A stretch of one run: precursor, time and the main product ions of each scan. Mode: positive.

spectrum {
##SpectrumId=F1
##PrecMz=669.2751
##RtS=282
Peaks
112.083=7.43|114.107=6.37|117.071=6.37|119.085=10.88|123.046=6.37|125.108=6.63|131.087=7.43|136.084=6.10|143.085=11.41|145.059=6.63|
155.086=6.37|166.070=6.63|169.098=6.63|195.060=6.10|211.063=6.37|225.044=7.43|237.072=6.10|241.082=6.37|261.077=6.10|280.258=6.10|
283.024=6.37|288.285=6.10|325.117=6.37|329.177=6.10|336.701=6.63|365.138=14.06|394.182=6.90|446.759=7.96|461.255=6.10|478.271=6.90|
514.169=7.43|529.245=11.14|532.314=6.37|610.262=8.22|666.377=6.90|669.271=100.00
}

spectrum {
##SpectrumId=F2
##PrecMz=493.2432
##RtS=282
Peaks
93.070=3.26|127.077=2.98|161.054=3.26|164.116=3.26|166.121=3.55|180.127=3.41|183.098=2.98|185.056=3.55|200.087=3.12|211.133=2.98|
217.155=3.69|221.146=2.98|228.130=2.98|235.120=3.41|241.099=4.11|267.109=3.12|271.088=2.98|271.200=2.98|275.146=3.26|281.124=3.55|
313.289=4.40|319.098=3.97|325.146=2.98|329.166=3.41|369.153=3.69|371.134=3.26|412.133=3.97|437.267=3.55|457.278=5.11|461.303=3.12|
473.180=3.12|474.725=3.69|484.276=3.41|491.239=4.68|491.295=5.39|493.239=100.00
}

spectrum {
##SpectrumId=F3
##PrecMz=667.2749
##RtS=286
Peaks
119.083=13.32|129.072=7.13|131.087=4.75|143.084=4.75|147.075=5.55|154.074=4.28|155.071=8.87|173.082=5.23|175.790=4.44|177.092=4.12|
180.106=3.80|197.137=3.96|210.119=4.28|221.115=4.75|243.091=4.60|251.126=3.96|287.162=8.24|345.130=100.00|346.134=26.00|347.138=5.07|
347.189=4.75|365.129=5.70|376.261=3.96|388.170=4.12|407.204=5.39|433.221=5.07|485.756=4.12|518.311=4.44|527.251=12.68|587.277=4.60|
618.349=4.75|649.303=9.19|650.307=4.28|651.319=4.91|665.348=5.86|665.392=8.08
}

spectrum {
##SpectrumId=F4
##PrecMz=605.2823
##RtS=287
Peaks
111.046=13.59|125.059=15.10|127.076=13.96|129.071=9.81|141.130=10.57|155.071=20.75|156.073=11.32|173.079=8.68|174.134=7.92|181.083=7.92|
187.093=9.44|199.090=8.30|217.106=38.87|223.078=8.30|251.080=8.68|258.086=9.81|262.113=8.68|273.053=8.68|279.164=10.19|281.127=9.06|
324.172=8.30|327.272=11.70|337.157=9.06|344.129=17.36|352.227=7.92|362.665=7.92|365.131=11.70|374.224=9.06|401.236=10.57|417.250=8.68|
445.236=9.81|455.194=9.81|473.102=9.81|524.271=8.30|601.361=9.06|605.279=100.00
}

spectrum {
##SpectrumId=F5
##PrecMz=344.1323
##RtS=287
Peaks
105.033=5.98|106.034=1.94|111.043=2.18|127.073=3.46|143.107=1.09|145.015=7.85|155.069=18.60|156.074=2.64|163.027=5.55|163.074=17.71|
164.077=2.84|172.059=1.13|173.079=1.86|181.038=1.13|181.061=2.99|185.011=1.86|192.075=1.01|211.026=1.32|211.060=1.28|222.081=1.09|
236.076=1.59|250.971=1.01|251.079=15.81|252.085=1.83|255.053=2.53|260.100=1.01|273.063=11.23|274.067=1.55|291.076=4.93|302.244=1.09|
317.089=1.52|322.118=1.28|327.207=1.28|331.139=1.09|342.167=1.36|344.129=100.00
}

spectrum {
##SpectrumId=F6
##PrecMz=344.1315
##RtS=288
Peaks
98.107=1.12|99.037=1.03|105.032=8.36|106.041=1.25|111.043=3.19|113.060=2.11|127.073=1.25|145.016=5.43|150.052=1.08|155.069=12.15|
156.072=1.25|161.013=1.21|163.028=3.27|163.075=19.12|164.077=2.37|181.062=4.95|203.124=1.25|205.058=1.16|226.054=1.16|251.079=12.92|
252.079=1.46|255.058=3.92|256.060=1.55|261.101=1.85|261.129=1.08|273.062=6.16|274.062=1.85|284.152=1.08|291.073=3.19|306.218=1.12|
308.920=1.25|317.091=2.15|327.223=1.34|329.162=1.12|338.183=1.16|344.129=100.00
}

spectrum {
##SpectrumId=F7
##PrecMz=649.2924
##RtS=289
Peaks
88.922=6.28|99.045=6.03|107.083=5.78|111.043=40.97|113.057=11.81|127.072=13.57|149.090=10.05|155.069=100.00|156.073=9.30|173.081=23.12|
217.107=24.37|219.137=6.03|221.079=7.54|239.035=6.79|256.160=7.54|261.112=6.28|307.180=6.28|333.204=8.30|335.159=11.31|335.218=22.36|
336.226=8.55|337.105=43.99|365.136=11.06|367.162=6.53|411.274=6.03|419.218=6.03|433.078=6.79|434.208=6.03|453.193=6.53|573.840=6.28|
593.871=6.28|605.275=28.65|606.281=17.85|630.395=7.79|646.344=6.79|647.552=6.03
}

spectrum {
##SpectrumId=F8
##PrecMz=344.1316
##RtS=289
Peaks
105.032=39.62|105.074=3.49|106.035=3.49|137.058=4.36|137.097=3.67|139.113=4.36|148.048=4.19|155.069=8.55|155.107=3.67|156.072=3.67|
163.074=100.00|164.077=13.61|166.085=3.49|173.075=4.19|186.134=3.84|188.049=3.67|207.052=4.36|211.098=3.67|211.127=3.49|215.056=3.84|
215.132=4.01|251.080=10.12|255.051=3.84|255.117=4.19|274.065=3.49|274.098=4.71|279.204=4.36|293.215=5.76|296.167=3.67|305.154=4.54|
307.221=3.49|310.204=3.84|325.198=3.84|325.228=3.84|330.148=3.84|344.130=45.73
}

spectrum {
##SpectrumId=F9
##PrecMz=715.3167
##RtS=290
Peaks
109.071=2.88|123.084=2.76|128.068=2.64|137.093=4.68|155.077=4.80|156.069=2.64|157.079=3.00|157.104=3.00|177.164=2.64|184.116=3.12|
207.136=3.36|217.114=3.60|245.132=3.12|247.203=2.76|288.287=8.39|289.294=3.00|317.190=3.72|339.065=2.88|406.237=2.88|435.228=3.60|
474.175=2.76|475.271=3.00|485.283=2.88|490.139=2.88|492.960=3.12|495.723=2.88|554.344=3.36|587.272=4.68|611.668=2.88|628.276=4.44|
661.425=2.76|694.337=3.60|710.099=2.76|711.374=3.72|712.358=3.48|715.313=100.00
}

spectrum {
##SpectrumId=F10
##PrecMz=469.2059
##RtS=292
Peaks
105.068=9.86|107.086=5.05|117.003=5.29|126.089=6.01|127.111=6.97|145.100=5.05|145.999=5.77|147.114=14.18|155.106=5.05|157.089=6.01|
161.056=5.29|181.091=5.29|184.127=6.97|193.161=6.01|201.160=5.05|209.118=5.05|215.176=6.25|217.123=5.05|234.075=5.05|239.145=5.05|
243.085=5.53|261.109=7.93|262.122=7.21|285.091=5.29|295.155=5.29|325.017=5.53|328.071=5.29|332.178=6.73|340.994=6.01|442.780=7.45|
451.276=7.21|451.313=9.38|453.232=5.77|453.309=5.77|467.170=5.29|469.203=100.00
}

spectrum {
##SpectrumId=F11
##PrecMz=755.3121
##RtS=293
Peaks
107.085=6.40|109.064=7.20|117.069=9.60|129.064=6.13|131.084=8.26|143.083=7.20|144.091=6.13|155.084=8.53|165.090=6.93|193.100=9.06|
194.130=6.67|195.115=10.93|225.137=6.67|237.151=8.53|240.096=6.40|246.079=6.67|253.162=6.93|259.909=6.93|263.169=6.93|273.036=6.67|
287.200=6.40|289.022=7.20|335.163=7.20|337.193=6.67|342.247=6.40|381.233=7.20|386.234=6.40|434.452=6.40|454.075=9.33|516.262=11.20|
535.713=6.67|594.244=6.40|650.337=6.67|752.366=10.13|753.422=7.46|755.307=100.00
}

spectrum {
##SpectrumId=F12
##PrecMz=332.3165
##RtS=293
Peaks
105.031=21.02|106.040=5.31|108.928=4.46|111.113=4.24|125.095=4.88|129.086=5.31|139.113=4.03|149.059=100.00|150.060=18.90|155.105=4.24|
157.102=4.67|163.147=4.24|171.096=4.46|173.159=4.88|177.129=5.31|193.104=4.67|195.068=5.31|197.150=4.24|207.211=4.46|214.113=5.10|
221.107=4.67|229.059=4.88|233.075=4.24|243.246=4.24|252.217=5.10|261.142=4.67|270.291=4.88|271.167=4.24|279.230=4.24|292.018=4.24|
293.171=4.46|295.222=4.88|297.219=4.88|305.231=4.46|315.217=6.37|332.315=38.43
}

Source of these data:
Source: Homo sapiens
Mass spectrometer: maXis
Study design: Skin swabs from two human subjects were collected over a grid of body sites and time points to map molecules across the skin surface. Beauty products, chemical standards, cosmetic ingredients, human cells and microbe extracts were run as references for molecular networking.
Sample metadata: material: skin swab
Dataset: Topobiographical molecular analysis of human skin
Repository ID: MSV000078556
